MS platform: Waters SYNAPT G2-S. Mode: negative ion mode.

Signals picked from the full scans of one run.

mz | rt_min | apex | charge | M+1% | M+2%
429.265 | 9.12 | 3.9e2 | - | - | -
397.171 | 9.12 | 3.3e2 | - | - | -
194.906 | 9.12 | 3.3e2 | - | - | -
794.403 | 9.12 | 3.0e2 | - | - | -
313.112 | 9.14 | 4.4e2 | - | - | -
349.003 | 9.14 | 3.7e2 | - | - | -
362.205 | 9.18 | 6.1e2 | - | - | -
508.341 | 9.22 | 2.2e3 | - | - | -
415.250 | 9.23 | 2.3e3 | 1 | 33 | -
521.263 | 9.23 | 7.4e2 | - | - | -
359.185 | 9.25 | 4.5e2 | - | - | -
826.557 | 9.25 | 2.6e2 | - | - | -
277.217 | 9.27 | 3.5e3 | - | - | -
194.906 | 9.27 | 3.3e2 | - | - | -
339.127 | 9.29 | 6.5e2 | - | - | -
745.394 | 9.37 | 8.7e2 | 1 | 41 | -
467.217 | 9.37 | 6.6e2 | 1 | 32 | -
325.185 | 9.37 | 2.4e2 | - | - | -
299.260 | 9.38 | 6.3e2 | - | - | -
327.255 | 9.38 | 6.0e2 | - | - | -
265.146 | 9.38 | 3.6e2 | - | - | -
271.227 | 9.40 | 2.4e3 | - | - | -
717.363 | 9.40 | 5.5e2 | 1 | 52 | -
429.190 | 9.40 | 3.0e2 | - | - | -
429.264 | 9.42 | 1.1e3 | 1 | 35 | -
330.174 | 9.42 | 4.5e2 | - | - | -
427.179 | 9.42 | 2.6e2 | - | - | -
826.560 | 9.42 | 2.6e2 | - | - | -
439.184 | 9.43 | 4.1e2 | - | - | -
253.217 | 9.47 | 1.7e3 | 1 | 24 | -
401.157 | 9.47 | 3.8e2 | - | - | -
297.244 | 9.47 | 3.7e2 | - | - | -
689.336 | 9.47 | 2.9e2 | - | - | -
403.158 | 9.49 | 3.1e3 | - | - | -
351.146 | 9.49 | 7.3e2 | - | - | -
299.256 | 9.49 | 3.3e2 | - | - | -
352.154 | 9.49 | 2.8e2 | - | - | -
439.185 | 9.52 | 6.4e2 | - | - | -
409.236 | 9.52 | 2.9e2 | - | - | -
707.377 | 9.57 | 4.5e2 | - | - | -
371.126 | 9.57 | 3.3e2 | - | - | -
377.163 | 9.58 | 4.6e3 | - | - | -
134.894 | 9.58 | 2.0e3 | - | - | -
136.891 | 9.58 | 7.0e2 | - | - | -
347.188 | 9.58 | 5.2e2 | - | - | -
289.144 | 9.58 | 5.2e2 | - | - | -
689.329 | 9.58 | 4.4e2 | - | - | -
571.290 | 9.58 | 4.0e2 | - | - | -
249.077 | 9.58 | 3.0e2 | - | - | -
200.985 | 9.58 | 2.6e2 | - | - | -
118.927 | 9.63 | 3.5e2 | - | - | -
297.241 | 9.63 | 2.6e2 | - | - | -
507.271 | 9.67 | 5.8e2 | - | - | -
342.139 | 9.67 | 5.0e2 | - | - | -
530.068 | 9.67 | 3.8e2 | - | - | -
341.141 | 9.69 | 4.5e3 | 1 | 25 | -
347.184 | 9.69 | 3.3e2 | - | - | -
385.118 | 9.69 | 3.2e2 | - | - | -
498.931 | 9.69 | 3.2e2 | - | - | -
377.197 | 9.69 | 3.1e2 | - | - | -
401.082 | 9.69 | 2.8e2 | - | - | -
303.161 | 9.69 | 2.7e2 | - | - | -
369.144 | 9.70 | 1.1e3 | - | - | -
405.173 | 9.70 | 4.9e2 | - | - | -
457.315 | 9.70 | 4.5e2 | - | - | -
547.015 | 9.70 | 2.7e2 | - | - | -
367.157 | 9.75 | 2.1e3 | - | - | -
106.041 | 9.77 | 3.9e2 | - | - | -
349.000 | 9.77 | 2.8e2 | - | - | -
265.107 | 9.80 | 6.3e2 | - | - | -
368.160 | 9.80 | 5.5e2 | - | - | -
267.231 | 9.80 | 3.2e2 | - | - | -
117.928 | 9.82 | 5.5e2 | - | - | -
189.040 | 9.82 | 3.9e2 | - | - | -
551.047 | 9.85 | 3.9e2 | - | - | -
473.178 | 9.85 | 2.7e2 | - | - | -
407.172 | 9.85 | 2.4e2 | - | - | -
112.984 | 9.87 | 4.3e2 | - | - | -
238.836 | 9.87 | 2.9e2 | - | - | -
191.950 | 9.89 | 2.8e2 | - | - | -
114.933 | 9.89 | 2.7e2 | - | - | -
451.200 | 9.91 | 1.7e3 | - | - | -
144.923 | 9.93 | 5.4e2 | - | - | -
168.990 | 9.93 | 3.5e2 | - | - | -
255.232 | 9.95 | 3.2e3 | - | - | -
353.164 | 9.95 | 2.3e3 | - | - | -
365.232 | 9.95 | 7.4e2 | - | - | -
437.221 | 9.95 | 4.3e2 | - | - | -
361.202 | 9.95 | 4.0e2 | - | - | -
339.199 | 9.95 | 2.8e2 | - | - | -
452.205 | 9.97 | 3.5e2 | - | - | -
379.268 | 9.97 | 2.4e2 | - | - | -
860.580 | 9.98 | 3.9e2 | - | - | -
431.192 | 9.98 | 3.7e2 | - | - | -
499.360 | 9.98 | 3.6e2 | - | - | -
116.928 | 10.00 | 3.2e3 | - | - | -
379.179 | 10.00 | 2.5e3 | - | - | -
349.237 | 10.00 | 1.5e3 | - | - | -
347.186 | 10.00 | 9.3e2 | 1 | 22 | -
409.169 | 10.00 | 6.9e2 | - | - | -
384.185 | 10.00 | 2.8e2 | - | - | -
285.114 | 10.02 | 6.1e2 | - | - | -
383.186 | 10.03 | 6.5e2 | - | - | -
285.117 | 10.03 | 4.2e2 | - | - | -
525.034 | 10.05 | 5.4e2 | - | - | -
279.123 | 10.05 | 3.7e2 | - | - | -
256.845 | 10.05 | 2.5e2 | - | - | -
407.189 | 10.07 | 4.6e2 | - | - | -
541.030 | 10.07 | 2.9e2 | - | - | -
567.021 | 10.07 | 2.5e2 | - | - | -
593.181 | 10.11 | 3.1e2 | - | - | -
369.145 | 10.13 | 2.9e2 | - | - | -
369.173 | 10.15 | 1.9e3 | 1 | 26 | -
587.163 | 10.15 | 1.2e3 | 1 | 46 | 21
510.223 | 10.15 | 8.3e2 | - | - | -
435.206 | 10.15 | 3.7e2 | - | - | -
135.970 | 10.15 | 3.4e2 | - | - | -
136.891 | 10.17 | 6.5e2 | - | - | -
609.145 | 10.17 | 5.6e2 | - | - | -
577.206 | 10.17 | 3.5e2 | - | - | -
135.894 | 10.17 | 2.7e2 | - | - | -
134.894 | 10.18 | 1.3e3 | - | - | -
216.853 | 10.18 | 9.6e2 | - | - | -
862.596 | 10.18 | 9.5e2 | - | - | -
263.059 | 10.18 | 7.9e2 | 1 | 21 | -
140.939 | 10.20 | 1.7e3 | - | - | -
557.007 | 10.20 | 3.2e2 | - | - | -
205.966 | 10.22 | 8.2e2 | - | - | -
222.841 | 10.22 | 2.6e2 | - | - | -
118.925 | 10.23 | 4.3e2 | - | - | -
199.851 | 10.23 | 3.4e2 | - | - | -
147.067 | 10.23 | 2.7e2 | - | - | -
194.906 | 10.25 | 3.0e2 | - | - | -
490.237 | 10.25 | 2.8e2 | - | - | -
509.219 | 10.28 | 2.8e3 | - | - | -
369.174 | 10.28 | 1.9e3 | - | - | -
525.193 | 10.28 | 1.5e3 | 1 | 37 | 20
370.174 | 10.28 | 8.9e2 | - | - | -
178.051 | 10.28 | 3.1e2 | - | - | -
588.167 | 10.30 | 3.7e2 | - | - | -
908.512 | 10.30 | 3.4e2 | - | - | -
625.119 | 10.30 | 2.9e2 | - | - | -
180.955 | 10.30 | 2.4e2 | - | - | -
238.835 | 10.31 | 3.6e2 | - | - | -
283.110 | 10.31 | 2.8e2 | - | - | -
141.939 | 10.31 | 2.8e2 | - | - | -
327.126 | 10.31 | 2.6e2 | - | - | -
669.461 | 10.33 | 5.2e2 | - | - | -
153.019 | 10.33 | 4.8e2 | - | - | -
141.923 | 10.33 | 2.6e2 | - | - | -
200.858 | 10.35 | 7.8e2 | - | - | -
217.853 | 10.35 | 2.6e2 | - | - | -
595.290 | 10.38 | 7.6e2 | - | - | -
183.950 | 10.38 | 6.3e2 | - | - | -
874.598 | 10.38 | 3.6e2 | - | - | -
100.933 | 10.40 | 8.1e2 | - | - | -
191.951 | 10.40 | 4.3e2 | - | - | -
453.396 | 10.40 | 3.2e2 | - | - | -
248.972 | 10.42 | 2.8e2 | - | - | -
182.950 | 10.43 | 3.4e3 | - | - | -
838.579 | 10.43 | 6.8e2 | - | - | -
863.612 | 10.43 | 5.2e2 | - | - | -
609.148 | 10.43 | 3.3e2 | - | - | -
149.994 | 10.43 | 2.9e2 | - | - | -
423.190 | 10.46 | 5.0e2 | - | - | -
657.341 | 10.46 | 5.0e2 | - | - | -
251.131 | 10.46 | 3.3e2 | - | - | -
905.569 | 10.46 | 3.2e2 | - | - | -
187.097 | 10.46 | 2.5e2 | - | - | -
863.601 | 10.48 | 8.7e2 | 1 | 41 | -
489.233 | 10.48 | 4.6e2 | - | - | -
905.576 | 10.48 | 3.5e2 | - | - | -
489.240 | 10.50 | 7.9e2 | - | - | -
936.509 | 10.50 | 3.9e2 | - | - | -
874.609 | 10.51 | 5.1e2 | - | - | -
197.950 | 10.51 | 4.0e2 | - | - | -
908.515 | 10.51 | 3.5e2 | 1 | 84 | -
218.996 | 10.51 | 2.5e2 | - | - | -
837.586 | 10.53 | 3.7e3 | 1 | 34 | 8
862.599 | 10.53 | 1.4e3 | - | - | -
776.562 | 10.53 | 8.9e2 | - | - | -
920.547 | 10.57 | 3.8e2 | 1 | 62 | 39
437.222 | 10.58 | 3.5e2 | - | - | -
120.057 | 10.58 | 3.0e2 | - | - | -
341.142 | 10.58 | 2.5e2 | - | - | -
972.558 | 10.58 | 2.4e2 | - | - | -
904.574 | 10.60 | 6.1e2 | - | - | -
875.610 | 10.60 | 3.3e2 | - | - | -
381.195 | 10.65 | 8.7e2 | - | - | -
777.565 | 10.65 | 4.3e2 | - | - | -
130.042 | 10.65 | 2.7e2 | - | - | -
409.205 | 10.66 | 5.1e2 | - | - | -
147.067 | 10.66 | 3.0e2 | - | - | -
904.563 | 10.68 | 5.8e2 | - | - | -
391.225 | 10.68 | 3.9e2 | - | - | -
309.101 | 10.70 | 4.5e2 | - | - | -
200.986 | 10.73 | 3.7e2 | - | - | -
467.286 | 10.77 | 3.5e2 | - | - | -
228.980 | 10.77 | 2.6e2 | - | - | -
874.613 | 10.78 | 4.4e2 | - | - | -
